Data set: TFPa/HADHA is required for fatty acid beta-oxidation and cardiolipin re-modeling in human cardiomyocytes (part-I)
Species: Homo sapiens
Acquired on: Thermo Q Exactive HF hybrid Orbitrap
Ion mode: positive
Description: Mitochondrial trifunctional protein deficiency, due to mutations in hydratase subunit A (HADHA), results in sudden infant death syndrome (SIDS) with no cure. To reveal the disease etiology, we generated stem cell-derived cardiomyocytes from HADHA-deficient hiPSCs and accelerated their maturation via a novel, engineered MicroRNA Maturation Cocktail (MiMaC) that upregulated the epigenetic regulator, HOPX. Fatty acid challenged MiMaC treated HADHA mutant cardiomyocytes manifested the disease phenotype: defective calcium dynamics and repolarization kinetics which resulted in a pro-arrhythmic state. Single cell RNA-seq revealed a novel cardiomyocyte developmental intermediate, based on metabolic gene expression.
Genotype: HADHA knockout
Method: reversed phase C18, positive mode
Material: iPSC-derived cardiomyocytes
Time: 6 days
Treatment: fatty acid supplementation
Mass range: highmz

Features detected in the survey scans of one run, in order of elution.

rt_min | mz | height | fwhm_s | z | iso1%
11.29 | 1716.5691 | 1.1e5 | 5 | 1 | 80
11.29 | 1736.5658 | 1.0e5 | 4 | 1 | 124
11.29 | 1258.0565 | 7.0e4 | 7 | - | -
11.29 | 1742.5808 | 5.5e4 | 5 | 1 | 113
11.30 | 1738.5788 | 1.5e5 | 5 | - | -
11.30 | 1740.5894 | 7.1e4 | 5 | 1 | 41
11.30 | 1259.0600 | 6.0e4 | 7 | - | -
11.30 | 1762.5851 | 5.6e4 | 5 | 1 | 131
11.44 | 1808.6282 | 1.0e5 | 4 | 1 | 124
11.44 | 1782.6115 | 8.0e4 | 6 | 1 | 132
11.44 | 1834.6459 | 7.6e4 | 4 | 1 | 130
11.44 | 1329.1021 | 5.6e4 | 6 | - | -
11.45 | 1720.4683 | 4.1e4 | 4 | - | -
11.45 | 1722.4682 | 9.2e4 | 4 | - | -
11.45 | 1724.4670 | 6.9e4 | 4 | 1 | 72
11.47 | 1302.0831 | 1.4e5 | 5 | 1 | 92
11.47 | 1276.0672 | 1.1e5 | 5 | 1 | 90
11.47 | 1723.4683 | 8.7e4 | 4 | - | -
11.47 | 1721.4688 | 7.7e4 | 3 | - | -
11.47 | 1328.0990 | 6.5e4 | 5 | - | -
11.47 | 1821.6824 | 1.8e5 | 3 | 1 | 129
11.47 | 1847.6974 | 9.3e4 | 3 | 1 | 130
11.47 | 1904.6826 | 4.9e4 | 5 | 1 | 122
11.47 | 1852.6518 | 3.8e5 | 4 | 1 | 125
11.47 | 1748.5900 | 3.2e5 | 3 | 1 | 123
11.47 | 1795.6671 | 2.6e5 | 3 | 1 | 122
11.47 | 1769.6514 | 2.3e5 | 3 | 1 | 126
11.47 | 1878.6678 | 1.5e5 | 4 | 1 | 132
11.47 | 1743.6359 | 1.0e5 | 3 | 1 | 111
11.47 | 1873.7134 | 3.8e4 | 4 | 1 | 137
11.50 | 1592.4533 | 3.4e5 | 3 | 1 | 118
11.50 | 1618.4690 | 3.1e5 | 4 | 1 | 118
11.50 | 1644.4841 | 1.1e5 | 4 | 1 | 120
11.51 | 1756.5961 | 7.7e4 | 3 | 1 | 127
11.51 | 1730.5800 | 7.4e4 | 2 | 1 | 118
11.51 | 1670.4988 | 4.1e4 | 5 | 1 | 116
11.54 | 1548.4243 | 1.4e5 | 3 | 1 | 119
11.54 | 1574.4424 | 1.1e5 | 4 | 1 | 111
11.56 | 1883.6614 | 3.9e4 | 2 | 1 | 46
11.56 | 1496.2759 | 3.1e5 | 2 | 1 | 60
